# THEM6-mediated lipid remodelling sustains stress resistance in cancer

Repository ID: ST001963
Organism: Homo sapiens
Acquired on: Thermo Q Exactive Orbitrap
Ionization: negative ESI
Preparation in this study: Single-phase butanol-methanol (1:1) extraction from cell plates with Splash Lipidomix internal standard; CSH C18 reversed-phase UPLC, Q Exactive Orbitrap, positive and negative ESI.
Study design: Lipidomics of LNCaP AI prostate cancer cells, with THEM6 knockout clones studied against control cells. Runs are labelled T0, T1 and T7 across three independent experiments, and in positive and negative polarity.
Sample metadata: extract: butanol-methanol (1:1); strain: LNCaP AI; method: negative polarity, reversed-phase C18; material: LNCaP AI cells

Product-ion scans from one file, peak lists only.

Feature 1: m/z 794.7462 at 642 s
63.9100	36
96.9695	46
119.1071	42
526.7471	100
544.7558	69
562.7609	46
598.7944	40

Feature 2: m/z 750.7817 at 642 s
96.9697	32
176.9353	10
194.9463	17
216.9297	31
318.8772	14
420.8250	61
438.8361	37
456.8473	100
564.9546	8
746.8820	9

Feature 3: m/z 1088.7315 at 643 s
78.9588	47
93.8578	4
96.9696	100
194.9474	4
277.0767	4
408.6653	4
459.0195	4
463.8345	5
598.7911	7
1022.2448	4

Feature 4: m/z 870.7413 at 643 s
78.9587	42
96.9693	14
152.9959	56
279.2327	43
367.3583	100
460.8166	12
478.8274	11
503.3519	30
576.8121	12
783.5947	30

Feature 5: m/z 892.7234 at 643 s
68.1251	18
70.8327	23
85.2723	21
108.6909	22
113.5562	29
169.5905	27
544.7567	100
580.7744	37
598.7822	33

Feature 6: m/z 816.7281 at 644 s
70.9234	65
86.9149	77
297.1715	73
303.8766	76
372.9755	69
394.2635	79
459.9293	82
584.7497	100
675.7664	80

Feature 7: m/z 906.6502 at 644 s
78.9588	30
96.9697	100
279.8094	2
290.3412	2
535.0377	3
574.6810	3
594.2150	3
732.7808	2

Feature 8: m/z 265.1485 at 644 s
96.9601	27
265.1482	100

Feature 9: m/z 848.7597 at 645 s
65.9356	18
96.9695	21
122.8876	18
176.9357	28
194.9476	25
438.8355	20
456.8449	100
598.8322	18
767.6238	18
846.4271	18

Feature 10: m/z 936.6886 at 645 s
79.0381	83
194.7967	90
201.2574	78
298.0137	100
301.3538	87
410.2482	95

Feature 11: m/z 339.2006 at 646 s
68.9340	2
146.9772	3
181.7873	2
218.9328	3
234.0399	3
339.1998	100

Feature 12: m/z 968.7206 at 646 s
139.0617	55
155.9233	58
176.9361	63
206.0750	57
275.0717	59
381.8209	66
405.2408	57
442.8093	67
576.8065	100
594.5497	57

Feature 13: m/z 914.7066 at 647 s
74.0711	77
84.0144	76
147.8517	79
147.9428	90
247.1013	99
285.1312	100

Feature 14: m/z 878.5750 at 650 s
78.9588	3
96.9698	4
107.0081	3
194.9466	4
232.7804	3
305.2490	100
492.3454	11
725.2180	3
780.5856	23
818.6893	6

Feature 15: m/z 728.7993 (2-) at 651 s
194.9471	20
253.5995	14
290.0814	16
318.8788	22
336.8882	100
434.8621	23
576.8055	19
961.8458	14
1014.6324	15
1364.3727	15

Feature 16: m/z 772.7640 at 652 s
78.9586	12
96.9694	53
272.2891	13
299.3442	14
342.0011	17
424.7958	33
442.8072	100
460.8178	96
478.8258	30

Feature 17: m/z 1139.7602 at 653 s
78.9140	8
78.9588	13
91.9629	9
96.9698	10
152.9960	100
255.2330	57
279.8055	9
409.2335	13
1046.3136	13
1139.7522	15

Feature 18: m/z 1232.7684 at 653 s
96.9697	100
181.2287	9
194.9463	11
450.8519	10

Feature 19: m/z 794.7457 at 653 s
76.9915	24
114.1309	26
306.7015	27
318.0728	27
323.0671	29
416.0937	28
480.2735	28
526.7460	38
544.7570	100
580.7814	28

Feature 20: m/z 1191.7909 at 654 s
152.9958	100
281.2487	82
398.8954	3
417.2412	21
435.2521	30
491.2826	4
699.4996	15
869.3804	3
1104.3732	3
1191.7833	35

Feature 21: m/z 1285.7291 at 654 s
138.9079	3
152.9959	35
255.2321	20
281.2486	16
391.2248	5
593.2269	14
831.4626	21
1187.7550	100

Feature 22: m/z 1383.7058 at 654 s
152.9958	30
255.2350	8
281.2478	8
711.7834	9
831.4627	8
865.2827	9
923.3483	7
1070.1896	9
1187.7502	100
1308.3420	7

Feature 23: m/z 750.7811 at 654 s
96.9697	36
176.9366	10
194.9461	41
216.9292	11
244.1587	10
318.8785	13
420.8256	58
438.8358	50
456.8457	100
472.6873	10

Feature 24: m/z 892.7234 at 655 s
96.9698	61
115.9056	57
236.0349	57
352.2418	53
393.6794	64
598.7937	100
756.7596	59
872.5198	74

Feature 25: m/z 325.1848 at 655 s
77.8756	1
116.0444	1
143.9893	1
152.8235	1
183.0123	3
325.1845	100

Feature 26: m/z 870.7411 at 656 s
137.0740	56
176.9363	51
324.2972	46
367.3586	63
442.8051	77
460.8144	70
478.8248	87
576.8043	100
644.0798	45
750.8115	50

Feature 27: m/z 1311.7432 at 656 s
152.9960	35
176.9347	7
196.0495	8
243.7313	8
281.2505	17
417.2411	11
772.7504	8
1213.7679	100

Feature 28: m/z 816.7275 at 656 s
65.9528	69
96.9700	95
278.2386	88
295.7953	79
416.4563	79
438.3066	87
602.3631	100
662.0491	89
706.5028	89
762.6845	89

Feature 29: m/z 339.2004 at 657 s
52.9800	2
96.9695	4
112.8705	2
180.1786	2
200.9221	2
294.1031	3
339.2001	100

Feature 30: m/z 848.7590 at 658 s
65.0822	21
113.0579	22
194.9468	43
369.9548	25
420.8249	35
456.8467	100

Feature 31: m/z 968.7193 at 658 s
78.9587	21
96.9697	28
199.2110	21
220.2212	20
434.8369	23
460.8169	43
543.9539	26
567.9180	25
576.8074	100
596.3727	27

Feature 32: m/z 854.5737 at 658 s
195.1093	5
242.9496	5
281.2479	24
309.2806	100
444.6515	7
756.5935	44

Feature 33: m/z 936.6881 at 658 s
72.8792	74
96.9698	91
497.6638	100
543.1351	97
588.7094	88
704.7134	88
764.2455	92

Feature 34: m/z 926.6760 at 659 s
78.9588	31
96.9697	100

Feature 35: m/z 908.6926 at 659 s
551.1606	21
560.7247	23
565.8104	21
578.7374	35
584.9774	23
596.7444	22
614.7560	100
686.8682	22
712.7333	33
838.7057	25

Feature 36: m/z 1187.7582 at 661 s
96.9696	17
152.9959	57
194.9468	19
198.8231	13
206.0807	13
255.2327	28
281.2487	52
661.2559	13
721.5030	15
1187.7585	100

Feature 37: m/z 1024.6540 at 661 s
78.9587	34
96.9697	100
147.8311	5
191.8252	6
194.8035	6
194.9465	6
476.3532	7
614.8738	6
815.3350	7
901.3801	8

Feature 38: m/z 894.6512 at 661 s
78.9588	30
94.9237	4
96.9697	100
145.0157	5
427.0522	5
472.2556	5
487.6808	5
641.7194	6
808.3502	5

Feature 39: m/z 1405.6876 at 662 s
152.9955	15
224.9001	10
255.2334	12
281.2481	17
593.2327	12
831.4616	12
1187.7538	100
1274.8914	10
1289.6895	19
1307.6925	17

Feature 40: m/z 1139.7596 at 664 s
78.9587	17
96.9697	12
152.9961	100
159.8004	10
255.2323	74
409.2356	45
673.4792	13
720.6464	9
1101.7205	9
1139.7617	42

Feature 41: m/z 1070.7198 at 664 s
78.9588	48
96.9697	100
654.8210	2

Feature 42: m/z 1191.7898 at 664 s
96.9698	4
152.9960	100
171.0073	4
216.9290	3
281.2488	89
417.2421	19
435.2521	43
491.2793	4
699.4995	22
1191.7904	35

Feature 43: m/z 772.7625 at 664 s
94.8610	12
95.0666	13
144.1787	12
194.9458	14
424.7969	23
442.8074	100
460.8207	55
478.8281	59
679.6609	13
742.1934	15

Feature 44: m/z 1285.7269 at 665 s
152.9960	27
210.7984	6
255.2331	5
273.9629	6
281.2490	32
353.6525	5
593.2209	7
1016.1861	7
1187.7576	100
1220.8265	7

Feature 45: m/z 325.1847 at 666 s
86.0655	1
93.8838	1
96.9602	1
183.0124	3
325.1847	100

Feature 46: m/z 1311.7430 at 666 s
152.9962	20
238.0117	5
281.2492	42
286.9178	6
310.8207	5
593.2281	10
857.4843	10
902.2741	6
1213.7675	100
1227.4177	6

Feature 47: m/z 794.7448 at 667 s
74.9220	49
96.9694	74
175.9611	65
215.0025	67
252.7757	57
464.7952	100
526.7433	68
544.3633	59
544.7588	79

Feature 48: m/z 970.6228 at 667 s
78.9587	13
152.9953	20
281.2497	39
308.8663	13
359.3610	11
367.3596	100
503.3503	16
544.4958	12
737.5231	14
785.6074	57

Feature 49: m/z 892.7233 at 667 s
88.0670	45
110.9183	43
113.8408	44
125.9779	40
137.8933	41
144.1573	55
360.2514	55
544.7507	100
580.7821	50
598.7946	94

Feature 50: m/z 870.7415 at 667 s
96.9699	53
166.1237	53
194.9466	73
326.7397	55
442.8072	75
460.8153	99
540.7780	55
547.3365	55
576.8049	100
679.6667	58

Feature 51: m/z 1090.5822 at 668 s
78.9587	28
96.9697	22
152.9962	69
273.1357	20
281.2477	27
367.3594	100
503.3527	33
785.6083	26
872.6453	22
894.6282	96

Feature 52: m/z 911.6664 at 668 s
78.9587	34
96.9696	100
168.0432	3
799.6708	11

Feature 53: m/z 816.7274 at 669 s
65.0911	82
74.0734	81
199.9956	81
563.8343	100

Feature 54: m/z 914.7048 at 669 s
96.9696	20
175.9655	8
218.8206	9
281.2492	100
303.0788	8
325.1359	10
365.3410	38
664.5879	10
854.6693	37

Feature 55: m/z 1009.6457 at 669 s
78.9588	38
96.9696	100
168.0444	3
176.9358	5
194.9470	3
311.2608	3
377.3685	3
436.8300	3
799.6730	18
911.6776	25

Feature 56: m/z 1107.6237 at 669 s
78.9586	31
96.9697	100
176.9367	7
194.1997	5
194.9467	9
418.4880	5
550.7722	6
799.6732	19
821.9202	6
911.6673	56

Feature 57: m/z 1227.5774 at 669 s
93.9359	4
96.9696	39
198.9182	75
216.9286	100
220.9881	4
241.9467	4
314.9022	8
353.6505	4
418.8107	5
1015.5754	6

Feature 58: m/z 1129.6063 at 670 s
78.9586	28
96.9696	57
194.9472	4
198.9181	84
216.9290	100
260.3156	3
373.9938	5
521.7513	5
942.7319	4

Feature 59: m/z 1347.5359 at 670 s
96.9697	17
134.0443	9
198.9178	11
216.9286	30
300.8667	100
318.8772	92
336.8890	90
485.0781	8
543.6285	10
1041.4591	10

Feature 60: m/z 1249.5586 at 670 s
96.9698	16
176.1124	11
192.1487	10
198.9180	36
216.9286	43
300.8664	95
318.8777	100
336.8877	67
435.0683	9
1013.1516	12

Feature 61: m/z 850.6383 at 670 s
69.8844	5
226.2450	5
305.2484	100
365.3423	23
387.3248	6
418.0665	6
425.9124	6
452.4319	7
727.2236	6

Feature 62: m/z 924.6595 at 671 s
72.9132	2
78.9587	39
96.9697	100
99.0238	2
163.7992	2
163.9716	2
343.9188	3
613.3270	3

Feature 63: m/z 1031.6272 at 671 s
78.9587	51
96.9696	100
191.1236	8
193.8522	9
198.9179	97
216.9288	84
338.1398	10
476.6966	10
743.8945	10

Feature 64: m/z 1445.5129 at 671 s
150.8797	13
216.9280	23
241.9438	14
300.8663	79
318.8765	100
336.8882	86
571.4034	14
1182.0225	17
1350.1283	18

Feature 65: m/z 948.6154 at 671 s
87.0183	12
305.2496	100
365.3419	26
439.6930	15
512.0699	14
515.3029	11
543.4703	13
567.4725	12
771.2281	14
850.6360	24

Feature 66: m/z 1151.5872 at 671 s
96.9696	23
190.0732	15
194.9464	17
198.9182	18
300.8672	100
318.8769	60
336.8873	18
356.1190	16
427.6989	18
818.3165	17

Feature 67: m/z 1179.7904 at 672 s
124.8551	8
152.9958	100
154.9404	9
255.2330	14
281.2488	30
528.4556	8
687.4952	10
1108.2534	9
1116.2280	10
1179.7889	45

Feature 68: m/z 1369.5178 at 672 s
300.8688	21
318.8773	25
398.2728	17
402.8154	69
420.8239	100
438.8339	29
745.7906	17
867.5369	17
883.7463	20
962.6929	22

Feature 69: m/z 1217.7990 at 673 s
96.9692	14
152.9961	100
161.9302	13
281.2490	15

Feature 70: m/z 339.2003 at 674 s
78.9583	3
96.9699	3
194.0745	3
302.8730	3
339.2000	100

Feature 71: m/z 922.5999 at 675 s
89.8686	11
155.0512	10
175.0121	10
244.7818	10
305.2504	100
318.3319	9
339.3272	22
357.9362	9
371.2545	9
824.6226	14

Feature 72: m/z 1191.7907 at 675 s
152.9958	100
176.9358	22
281.2492	33
417.2411	17
428.3323	21
435.2486	19
537.9154	17
1024.9902	22
1163.5721	24

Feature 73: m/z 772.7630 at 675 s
96.9696	61
194.9467	34
424.7965	58
434.2284	19
442.8085	97
460.8195	89
478.8269	100
522.7747	28
540.7864	21
576.8083	24

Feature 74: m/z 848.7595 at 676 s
96.9698	38
154.9920	30
156.9198	26
176.9355	30
356.2896	29
438.8368	34
456.8470	100
522.4837	34
829.4766	35

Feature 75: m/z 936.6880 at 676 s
117.9841	87
145.0797	100
222.8891	86
764.9061	91
808.3342	95
897.5948	93
908.8267	90

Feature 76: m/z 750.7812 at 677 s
96.9695	53
176.9363	13
194.9471	42
198.9182	10
216.9292	13
318.8763	29
402.8139	13
420.8260	58
438.8358	37
456.8469	100

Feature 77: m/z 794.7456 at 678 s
96.9695	50
194.9479	30
454.8997	28
464.7917	45
524.9099	28
526.7471	98
544.7487	36
562.7659	100
580.7735	46
645.5208	28

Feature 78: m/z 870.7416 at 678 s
96.9698	58
194.9467	38
310.3290	31
438.8396	37
441.2308	37
442.8043	40
478.8259	100
522.7645	37
576.8033	65
682.4803	32

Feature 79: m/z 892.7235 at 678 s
96.9697	52
100.8951	27
320.3329	28
370.1392	27
495.4137	25
526.7448	31
544.7562	100
562.7632	35
580.7741	39
598.7920	47

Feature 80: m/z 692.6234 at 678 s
237.2213	16
251.9056	13
271.9865	13
368.7743	13
386.7118	13
390.3732	56
547.0470	13
646.6116	100

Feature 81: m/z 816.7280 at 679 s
529.7240	84
533.6801	96
584.7443	100
646.7067	86

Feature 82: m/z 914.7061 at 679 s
96.9698	100
165.8485	48
230.2112	64
253.2190	92
281.2491	60
535.7538	68
535.8376	57
601.4175	65
854.6693	78

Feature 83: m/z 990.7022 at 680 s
80.0214	54
84.9263	50
198.9194	64
458.0855	58
544.7614	78
562.7700	62
598.7885	100
656.2217	59
870.5162	64
913.7886	78

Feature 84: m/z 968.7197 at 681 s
96.9696	44
176.9367	24
194.9470	33
266.7279	22
352.3560	25
442.8139	25
460.8176	33
576.8066	100

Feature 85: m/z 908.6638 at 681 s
78.9588	35
96.9696	100
194.9465	2

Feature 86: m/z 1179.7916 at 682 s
96.9698	16
126.1592	13
130.8924	16
152.9958	100
208.1459	16
967.1121	18
1112.2037	21

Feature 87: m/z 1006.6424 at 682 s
78.9589	36
96.9697	100
176.9357	30
194.9467	24
476.2793	4
754.5529	4

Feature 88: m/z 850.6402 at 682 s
303.2328	100
333.7911	7
367.3588	33
554.0992	7

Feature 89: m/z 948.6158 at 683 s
66.0274	5
96.9696	9
101.0583	5
116.9516	5
303.2334	100
367.3571	54
761.2008	8
850.6345	48

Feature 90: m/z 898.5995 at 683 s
216.0700	7
263.2580	6
281.2483	100
290.8713	6
339.3274	33
367.3589	16
425.7686	7
610.2537	8
625.2155	7
800.6230	26

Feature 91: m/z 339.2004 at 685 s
78.0284	2
82.0086	2
100.8801	2
213.9716	2
223.2307	2
327.8619	2
339.2005	100

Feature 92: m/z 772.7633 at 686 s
96.9696	38
194.9462	42
402.1757	14
424.7979	23
442.8078	100
460.8190	76
478.8281	56
489.4400	15
558.7946	16
656.8054	12

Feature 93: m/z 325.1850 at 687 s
183.0123	3
226.8263	1
325.1845	100

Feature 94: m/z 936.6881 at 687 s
96.9698	100
247.8620	68
650.6696	94
686.6930	87

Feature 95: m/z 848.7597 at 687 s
96.9695	39
139.1423	17
176.9361	31
194.9463	65
361.8019	20
438.8337	20
448.4815	18
456.8466	100
548.6737	18

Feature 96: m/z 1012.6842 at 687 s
96.9697	100
132.1646	82
179.1727	74
187.1029	85
373.2985	95
451.0043	92
520.6494	80

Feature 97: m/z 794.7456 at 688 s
96.9333	26
96.9697	42
169.7921	25
291.1931	22
464.7856	34
526.7456	92
544.7557	100
562.7644	49
580.7781	30
729.0449	27

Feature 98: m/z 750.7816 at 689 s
96.9696	47
176.9364	27
194.9466	41
216.9294	15
318.8790	9
336.8887	10
402.8148	10
420.8251	54
438.8350	32
456.8459	100

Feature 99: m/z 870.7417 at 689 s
96.9696	82
154.9988	22
194.9467	42
442.8087	24
451.8609	25
460.8192	39
478.8270	47
545.2219	23
576.8088	100
716.1619	25

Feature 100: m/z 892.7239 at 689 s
78.9588	26
96.9696	43
158.1651	26
159.9190	27
526.7488	33
544.7548	40
580.7808	36
598.7895	100
769.4910	33
857.2875	33
